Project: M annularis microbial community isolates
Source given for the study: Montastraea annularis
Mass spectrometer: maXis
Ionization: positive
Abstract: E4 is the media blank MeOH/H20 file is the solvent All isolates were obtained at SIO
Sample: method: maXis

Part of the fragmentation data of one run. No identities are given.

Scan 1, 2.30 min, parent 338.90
277.90;1000 268.92;811 258.02;722 203.92;678 261.42;656 289.85;656 299.89;633 272.89;611 283.39;611 284.86;600 312.56;600 261.94;578 272.93;578 295.91;567 327.87;544 335.69;544 330.37;533 314.93;522 140.96;511 187.16;489 260.92;489 292.90;489.

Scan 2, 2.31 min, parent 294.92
257.97;1000 214.92;697 269.89;550 276.77;550 232.93;542 292.41;542 231.42;523 249.90;514 251.41;504 207.06;495 278.91;486 251.91;468 261.91;468 197.95;459 270.42;459 233.90;449 268.96;449 270.92;449 252.94;440 224.89;431 235.42;431 186.92;422.

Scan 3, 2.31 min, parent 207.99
138.96;1000 175.96;768 184.97;688 192.96;602 184.49;464 202.03;435 115.96;413 148.94;413 176.93;413 170.97;398 176.45;391 182.98;384 193.96;384 198.08;384 126.01;377 152.95;377 176.53;377 144.00;370 156.98;355 102.98;341 125.99;341 154.98;341.

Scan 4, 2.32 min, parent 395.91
377.90;1000 338.88;705 354.89;667 309.87;600 311.18;562 378.91;562 360.23;552 308.83;543 326.87;533 340.23;533 353.96;533 330.03;524 157.04;514 290.91;505 336.84;505 255.38;486 249.93;476 320.38;467 272.89;457 343.89;457 361.61;457 313.89;448.

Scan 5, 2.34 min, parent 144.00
115.97;1000 133.98;556 126.06;386 134.48;386 120.94;373 130.52;346 106.96;333 98.96;294 109.20;281 131.96;274 144.00;255 98.99;229 121.97;209 97.97;203 125.62;144 98.66;91 134.54;72 134.16;59.

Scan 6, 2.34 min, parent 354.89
194.91;1000 308.91;529 330.36;529 278.87;512 184.59;496 303.88;479 322.90;479 259.87;463 298.40;463 336.95;463 318.99;438 278.37;430 334.90;413 303.05;405 320.41;405 352.93;405 290.92;397 343.78;397 311.18;388 318.90;388 337.96;388 296.93;380.

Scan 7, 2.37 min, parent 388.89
336.92;1000 328.89;924 336.88;798 347.90;664 352.00;555 268.92;546 258.94;504 290.91;504 329.90;496 364.91;496 361.90;471 335.88;462 339.47;454 345.89;454 355.86;454 314.38;445 338.87;445 251.91;437 302.40;437 330.38;437 368.94;437 252.87;428.

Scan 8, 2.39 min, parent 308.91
268.92;1000 286.93;945 299.90;912 291.39;692 286.66;659 186.40;648 231.43;648 212.92;637 274.91;615 255.91;593 271.05;583 259.93;571 278.93;571 112.83;561 246.37;561 296.94;561 224.90;549 286.90;549 224.42;539 229.43;539 279.88;539 261.92;527.

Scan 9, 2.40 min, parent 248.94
234.95;1000 200.95;841 216.94;500 180.95;389 213.42;327 214.92;314 182.94;288 217.44;288 112.97;274 203.93;270 237.40;270 223.94;265 242.93;257 185.94;248 232.44;248 212.46;243 230.93;243 231.48;243 245.12;243 248.95;243 190.93;234 205.44;234.

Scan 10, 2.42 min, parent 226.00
184.97;1000 207.99;555 138.96;404 200.95;337 166.96;311 174.98;233 185.97;233 182.94;180 177.56;174 122.97;166 186.98;160 177.95;157 193.46;157 196.92;157 156.98;154 182.57;154 170.94;151 180.45;151 196.08;151 181.97;148 130.95;142 162.02;142.

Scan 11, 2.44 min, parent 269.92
260.91;1000 230.89;621 252.97;602 244.88;574 233.93;546 259.10;528 221.92;519 162.94;509 253.43;509 200.15;491 248.93;481 251.12;463 269.91;463 231.43;454 218.95;444 192.92;435 230.93;417 140.96;398 198.93;398 262.95;398 182.93;389 226.92;389.

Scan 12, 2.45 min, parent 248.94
234.95;1000 196.91;711 192.44;598 217.94;598 191.95;567 200.96;567 249.15;567 204.45;557 214.94;557 182.94;546 192.01;546 215.94;536 211.95;516 158.93;505 236.18;505 158.98;495 172.97;495 145.02;474 191.56;464 221.96;464 160.48;454 163.93;443.

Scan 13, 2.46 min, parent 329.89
308.91;1000 298.91;595 257.39;578 237.89;561 306.41;543 321.37;500 173.12;466 249.92;466 270.41;466 284.39;457 260.93;448 288.92;448 290.90;448 261.92;440 266.42;431 264.75;422 266.89;422 272.41;422 230.93;396 230.95;388 273.20;388 318.91;388.

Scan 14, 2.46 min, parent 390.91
359.87;1000 261.16;776 275.85;734 362.89;660 307.85;638 333.59;617 234.40;606 336.88;606 336.38;585 156.11;564 307.77;553 319.90;553 331.90;553 374.86;542 350.90;532 328.25;521 354.87;511 369.86;511 201.13;500 354.19;500 233.16;489 370.87;489.

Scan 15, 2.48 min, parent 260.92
244.94;1000 234.96;397 216.94;292 226.92;276 193.94;209 261.13;200 249.92;197 180.95;190 224.45;190 184.91;187 198.95;187 232.40;181 257.93;178 260.91;178 241.44;171 203.05;168 235.92;168 239.95;168 245.95;168 131.07;165 211.94;162 184.88;159.

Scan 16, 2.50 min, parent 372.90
354.89;1000 372.90;576 355.88;403 209.41;263 252.65;255 232.93;251 317.90;247 356.89;243 235.90;239 274.65;235 275.76;235 294.82;230 179.15;226 292.91;226 288.90;222 346.87;222 290.25;218 287.88;214 330.88;210 242.59;202 285.90;202 314.85;198.

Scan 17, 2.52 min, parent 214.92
200.95;1000 125.99;700 133.97;591 177.94;555 165.92;545 188.77;527 192.47;527 193.51;527 142.99;518 164.98;518 134.94;509 198.12;509 159.95;491 191.94;491 124.98;482 174.97;473 183.91;464 195.91;455 196.95;427 198.93;427 119.01;418 143.95;418.

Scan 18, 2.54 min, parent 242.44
200.64;1000 159.97;978 192.13;682 208.60;682 221.92;670 230.93;660 212.91;626 140.96;616 239.94;604 222.11;594 184.10;583 200.93;583 209.65;572 213.42;572 103.23;561 227.44;561 195.03;550 191.41;539 134.94;528 238.44;506 193.94;495 198.05;495.

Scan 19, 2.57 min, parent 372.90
336.88;1000 354.89;947 356.88;887 355.88;623 372.90;543 241.12;477 329.90;457 288.09;450 356.06;450 293.16;430 335.65;430 311.05;424 311.80;417 341.15;411 279.87;404 312.99;404 353.74;397 348.39;391 356.91;391 314.48;377 350.62;377 110.07;371.

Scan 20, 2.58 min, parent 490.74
446.86;1000 350.88;556 368.89;523 484.88;523 376.81;517 394.84;510 428.84;450 404.13;444 266.55;424 452.32;424 428.87;391 464.87;391 129.10;384 314.86;377 414.84;371 102.52;364 382.67;364 449.86;364 335.92;351 414.90;344 435.83;344 261.16;338.

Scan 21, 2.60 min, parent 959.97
959.96;1000 725.42;375 671.81;318 807.13;295 387.24;290 661.00;261 885.65;261 801.66;250 825.00;239 765.48;227 960.17;222 322.18;205 720.35;205 717.22;199 888.22;199 477.20;188 443.22;182 891.00;182 915.62;176 716.29;142 926.42;142 832.06;136.

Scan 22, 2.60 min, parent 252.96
234.95;1000 216.94;383 252.96;224 198.93;211 196.91;133 236.95;112 214.91;108 218.94;99 180.92;96 165.11;83 232.93;83 240.10;83 138.27;79 137.54;78 238.91;78 153.64;77 250.43;76 152.79;74 156.98;74 242.95;74 203.92;73 209.95;73.

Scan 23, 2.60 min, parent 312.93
294.92;1000 276.91;559 312.93;437 299.91;254 251.91;228 129.10;213 230.89;208 259.90;208 258.90;183 238.11;157 251.63;157 309.91;157 180.58;155 260.91;155 290.00;155 295.12;155 185.91;152 179.08;150 274.95;145 210.02;142 225.13;142 258.42;140.

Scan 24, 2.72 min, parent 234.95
234.95;1000 198.93;829 216.94;829 185.41;312 193.59;307 183.15;303 212.96;303 215.55;285 221.93;263 235.16;259 212.08;254 182.93;246 202.39;246 217.58;246 182.59;241 203.92;241 186.94;237 169.98;232 223.05;232 183.91;228 208.11;228 101.38;224.

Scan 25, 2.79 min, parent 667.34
667.32;1000 518.22;430 136.08;402 373.17;402 536.24;365 551.71;304 642.33;304 545.71;294 444.46;285 544.39;280 439.06;276 159.12;271 188.88;271 251.62;271 482.68;271 260.16;266 533.56;262 626.38;262 504.27;257 526.25;257 159.09;252 434.15;252.

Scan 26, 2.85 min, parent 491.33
229.15;1000 265.15;948 279.17;668 326.25;656 488.23;452 359.88;440 327.25;420 447.86;392 489.30;392 200.18;340 491.32;296 483.89;284 488.61;280 228.18;276 404.70;276 224.93;272 488.50;264 127.73;256 491.25;256 294.40;244 481.29;244 371.88;240.

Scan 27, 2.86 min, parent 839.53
314.17;1000 839.51;723 594.46;693 427.26;614 550.77;564 836.36;555 101.53;525 187.11;525 553.74;525 239.83;515 608.75;515 356.23;495 567.36;495 340.16;475 385.22;465 726.22;456 181.03;446 313.24;446 430.84;436 606.75;436 759.11;426 839.54;426.

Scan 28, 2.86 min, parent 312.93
312.93;1000 294.92;608 276.90;600 258.91;479 313.11;314 268.90;306 227.06;259 261.00;243 277.95;239 210.16;227 281.56;224 266.97;220 209.92;208 152.89;204 245.07;204 263.08;204 285.08;204 299.91;204 277.09;200 103.06;188 120.08;184 290.15;184.

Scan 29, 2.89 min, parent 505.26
505.26;1000 395.77;330 275.03;325 381.20;311 325.79;301 462.83;291 470.39;291 202.95;286 423.76;286 379.45;272 434.84;272 465.45;272 420.33;267 444.82;257 363.65;252 398.75;252 503.75;252 159.12;248 201.13;243 166.08;238 430.18;238 463.01;238.

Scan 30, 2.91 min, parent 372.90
354.88;1000 372.90;887 336.88;774 253.05;549 356.88;511 339.87;481 283.08;466 161.11;459 311.24;451 353.93;451 299.14;436 247.08;421 217.59;414 310.90;406 350.18;406 371.18;406 266.61;398 315.07;398 356.15;398 362.85;398 226.89;391 316.18;391.

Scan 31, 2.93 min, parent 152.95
134.94;1000 116.93;513 148.57;240 141.07;219 152.95;219 123.03;210 133.98;210 107.15;139 128.02;122 135.94;101 120.59;67 124.19;63 136.16;42.

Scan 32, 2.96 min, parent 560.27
560.27;1000 558.24;168 557.27;123 460.90;88 429.28;84 481.82;81 445.20;78 508.08;77 435.03;76 405.07;73 428.60;73 520.70;73 531.61;73 521.99;72 399.20;70 405.86;70 494.73;70 449.58;69 499.77;66 286.07;65 488.10;65 107.21;63.

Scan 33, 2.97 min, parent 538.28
538.28;1000 148.01;730 413.26;599 520.27;489 149.01;340 395.26;245 484.25;234 337.15;206 498.49;206 199.46;202 358.81;202 437.79;202 459.62;202 492.82;202 240.63;195 463.86;192 491.82;192 217.15;188 453.80;181 106.90;177 452.99;177 507.99;177.

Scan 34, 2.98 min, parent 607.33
607.33;1000 430.31;574 326.83;556 568.78;528 350.88;509 558.28;500 297.07;491 311.14;454 605.32;454 527.32;444 372.81;435 567.65;435 371.54;417 465.78;417 376.65;407 448.15;407 483.68;407 421.55;389 330.86;380 418.09;370 499.12;370 566.82;361.

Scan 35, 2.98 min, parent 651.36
554.24;1000 555.24;295 471.47;225 651.35;179 222.81;176 604.74;162 446.88;156 506.28;152 509.77;149 270.15;146 368.88;146 438.23;142 526.10;136 556.25;136 556.74;136 555.28;132 601.73;132 604.18;132 630.15;129 651.44;129 354.86;126 352.89;122.

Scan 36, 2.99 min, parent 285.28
269.92;1000 244.94;602 264.91;580 226.93;572 215.46;551 251.91;507 261.60;471 274.47;464 198.93;442 253.13;427 284.94;427 172.93;413 265.63;413 148.03;406 155.92;406 177.17;406 268.30;406 233.89;398 267.66;398 251.43;377 173.05;370 216.39;370.

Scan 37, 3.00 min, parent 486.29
446.86;1000 428.86;547 429.85;470 486.28;319 411.84;289 310.90;284 466.25;276 430.85;271 290.50;246 420.35;241 484.73;237 314.86;233 447.88;233 185.08;228 359.87;228 467.50;224 332.87;216 455.89;216 298.91;211 317.18;211 374.83;203 449.90;194.

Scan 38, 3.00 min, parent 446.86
360.37;1000 424.19;654 381.84;606 273.22;567 410.00;558 374.21;539 314.85;529 445.25;519 135.08;510 282.93;510 119.05;500 329.88;500 428.27;500 301.83;490 325.91;490 177.08;471 238.17;471 284.84;471 447.19;471 272.43;461 389.94;461 388.91;452.

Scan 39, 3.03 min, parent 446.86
330.90;1000 416.20;919 154.17;797 322.54;797 443.78;797 322.84;757 272.09;743 358.36;743 101.18;716 409.50;716 367.90;689 429.32;689 385.37;675 441.51;675 414.26;648 445.22;648 307.40;635 345.90;635 396.84;621 433.24;621 307.43;608 365.01;608.

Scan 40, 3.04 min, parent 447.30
447.29;1000 336.89;139 229.15;123 412.29;123 382.60;119 295.15;115 231.11;113 374.86;113 404.59;113 430.29;113 213.17;109 358.83;107 359.55;107 389.86;105 328.40;103 376.38;101 389.05;101 428.84;101 140.46;99 121.53;97 269.19;97 396.85;97.

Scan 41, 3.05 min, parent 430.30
412.29;1000 337.25;788 414.85;577 211.14;541 187.14;394 221.63;365 407.09;365 197.12;353 252.22;353 319.25;353 387.63;353 350.56;347 289.64;341 361.14;341 184.11;335 222.16;323 324.01;323 223.15;318 393.85;318 351.87;312 416.54;312 161.13;306.

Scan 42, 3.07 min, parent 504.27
504.27;1000 486.25;123 424.25;95 442.28;82 458.27;67 504.10;67 480.21;63 383.04;59 408.84;58 450.83;58 310.91;57 235.12;55 302.02;53 451.23;53 390.83;52 418.58;51 290.12;50 335.19;50 487.26;50 247.82;49 369.40;49 311.40;48.

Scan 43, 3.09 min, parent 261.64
261.64;1000 252.64;615 243.63;440 236.62;260 226.93;255 253.14;255 234.95;236 248.62;191 235.55;188 238.04;188 224.93;185 261.61;185 232.63;179 155.00;176 175.60;176 194.92;173 223.95;173 146.54;170 152.97;170 189.58;170 161.00;167 244.14;167.

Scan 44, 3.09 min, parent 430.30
412.28;1000 365.92;492 404.33;470 430.29;455 158.08;447 283.48;447 217.46;439 373.37;439 368.93;432 267.99;409 222.93;402 333.85;402 358.34;394 261.64;386 317.24;386 371.34;386 391.85;386 427.30;386 143.11;371 301.41;371 302.90;371 367.60;371.

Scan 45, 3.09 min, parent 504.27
504.26;1000 464.83;231 393.49;213 395.85;206 429.89;206 427.58;203 179.54;192 424.51;192 438.77;192 495.05;192 462.83;189 501.18;189 369.54;185 149.53;182 462.57;182 487.24;182 431.38;175 312.17;171 289.15;168 378.87;168 468.24;168 202.06;164.

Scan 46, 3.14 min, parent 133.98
133.98;1000 124.97;592 116.93;505 125.98;495 105.07;476 113.97;466 106.96;417 110.03;408 116.95;369 115.97;291 107.07;214 115.85;155.

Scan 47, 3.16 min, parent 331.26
331.26;1000 265.90;903 299.90;779 269.92;699 308.93;646 302.91;611 298.40;593 215.89;575 307.10;575 242.93;558 268.42;513 281.93;496 293.18;496 139.50;487 235.09;469 318.55;469 239.93;460 261.02;460 306.90;460 282.90;451 321.61;451 177.40;442.

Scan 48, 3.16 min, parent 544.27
544.26;1000 498.50;733 507.49;571 510.00;562 333.43;543 460.49;533 314.87;524 480.48;524 506.33;514 504.66;486 525.57;486 486.42;467 223.02;457 498.79;457 129.11;448 353.87;448 489.47;448 447.88;438 466.87;438 388.04;428 397.15;428 514.29;428.

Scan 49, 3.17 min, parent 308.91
309.13;1000 289.11;612 268.91;582 280.63;582 260.92;571 287.14;541 309.27;541 189.67;521 297.92;521 276.90;500 171.04;490 196.99;490 284.93;490 260.61;469 269.92;469 272.12;469 284.42;459 288.12;459 269.27;449 299.90;439 224.90;428 276.29;428.

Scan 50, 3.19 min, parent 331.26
290.88;1000 276.91;952 261.42;810 281.89;738 308.40;726 211.96;702 287.08;690 298.88;690 331.20;655 216.84;631 254.89;619 203.11;607 296.00;607 297.90;607 292.88;583 308.92;571 144.98;548 170.14;548 270.14;536 275.10;536 303.65;536 269.92;524.

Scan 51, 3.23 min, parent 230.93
229.14;1000 191.94;693 230.93;567 197.46;433 210.94;420 128.99;413 205.93;413 200.95;400 180.93;387 170.06;367 186.92;353 164.08;347 189.59;347 214.93;347 152.02;327 209.96;327 126.05;320 144.04;320 189.47;313 133.07;307 170.93;307 192.94;307.

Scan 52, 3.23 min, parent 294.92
250.95;1000 232.93;968 257.97;755 230.93;681 261.44;660 270.42;606 214.92;564 207.14;532 248.65;521 257.26;511 245.43;500 260.91;489 294.93;489 217.50;479 276.91;479 233.08;468 244.93;468 260.95;468 292.90;468 274.99;458 278.90;426 186.92;415.

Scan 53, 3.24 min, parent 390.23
336.91;1000 354.89;836 346.90;680 382.92;617 351.90;492 271.88;461 316.95;461 344.39;461 161.12;422 276.10;414 343.04;414 358.36;414 135.35;406 281.28;406 160.12;398 329.92;398 380.18;398 306.85;391 329.12;391 367.99;391 327.15;383 348.17;367.

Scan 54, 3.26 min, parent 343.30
240.23;1000 241.24;334 220.89;153 334.94;149 284.94;147 343.30;147 310.40;131 106.67;125 316.33;125 273.10;121 339.21;121 242.27;116 306.31;114 312.89;114 242.25;112 295.92;112 148.70;108 335.03;108 124.12;106 300.93;106 275.86;95 109.11;93.

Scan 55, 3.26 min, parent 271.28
271.28;1000 240.23;810 234.94;151 241.24;120 241.13;104 208.95;98 207.00;94 228.43;93 254.39;93 173.90;88 146.18;86 232.92;84 254.25;84 141.58;83 240.66;81 140.91;79 229.05;79 271.12;79 140.96;77 271.24;77 250.93;76 234.96;74.

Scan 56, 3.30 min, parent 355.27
355.26;1000 259.17;362 295.20;236 183.12;193 348.08;190 335.19;175 211.15;170 300.60;170 295.23;164 105.42;158 101.48;155 198.14;155 332.58;155 148.35;152 161.13;152 241.20;152 247.87;152 292.87;152 105.03;147 343.00;147 98.62;144 237.54;144.

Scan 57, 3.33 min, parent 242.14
230.92;1000 242.13;1000 233.13;728 230.45;717 232.94;696 214.43;674 224.13;663 156.09;652 179.99;620 232.11;620 194.90;587 202.04;587 233.43;587 224.63;565 171.07;554 176.90;554 212.43;554 221.93;554 144.00;522 201.44;522 222.96;522 237.05;522.

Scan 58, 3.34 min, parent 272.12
215.63;1000 233.13;974 234.95;811 212.93;715 236.57;569 256.25;569 184.94;543 243.40;543 220.60;535 203.43;526 263.15;517 258.90;509 261.97;491 203.10;466 209.95;466 115.04;448 224.91;448 242.93;448 261.63;448 263.53;448 246.94;440 251.91;440.

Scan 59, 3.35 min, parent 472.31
472.30;1000 359.89;271 446.85;251 327.89;216 126.13;204 383.37;204 415.29;204 386.90;200 260.56;188 317.11;188 396.85;188 195.06;184 402.31;184 436.27;184 449.89;184 179.50;180 154.89;169 372.09;169 399.88;169 413.10;169 448.85;157 292.23;153.

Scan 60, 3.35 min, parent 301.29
240.24;1000 301.29;299 194.91;295 251.91;255 271.43;243 280.94;243 273.47;235 278.41;235 240.96;231 277.58;231 271.37;223 266.96;219 106.99;215 263.11;215 301.41;215 159.11;207 254.88;199 269.92;191 138.15;187 235.09;187 273.89;183 256.96;179.

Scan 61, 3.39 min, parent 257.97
234.95;1000 198.93;718 252.95;685 191.94;420 216.94;349 248.95;294 216.95;277 142.59;260 165.59;260 235.04;256 232.93;252 226.04;248 232.96;244 223.45;235 227.91;235 197.90;231 230.97;231 201.92;227 241.90;227 246.44;227 214.45;223 244.41;223.

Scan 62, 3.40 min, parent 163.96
125.99;1000 144.00;867 133.98;775 140.57;643 154.50;582 106.97;541 115.97;531 139.49;521 145.99;521 143.08;510 134.99;479 111.12;418 148.97;367 152.95;367 164.14;316 126.13;265 120.22;163 144.07;133 146.61;51.

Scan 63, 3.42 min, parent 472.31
472.30;1000 414.30;81 430.86;80 429.84;78 470.31;74 385.17;71 445.50;64 469.30;64 371.44;62 434.67;61 437.48;60 377.20;59 442.27;58 351.62;57 462.29;57 413.83;56 414.13;56 194.91;54 391.09;54 395.83;54 388.82;53 196.49;52.
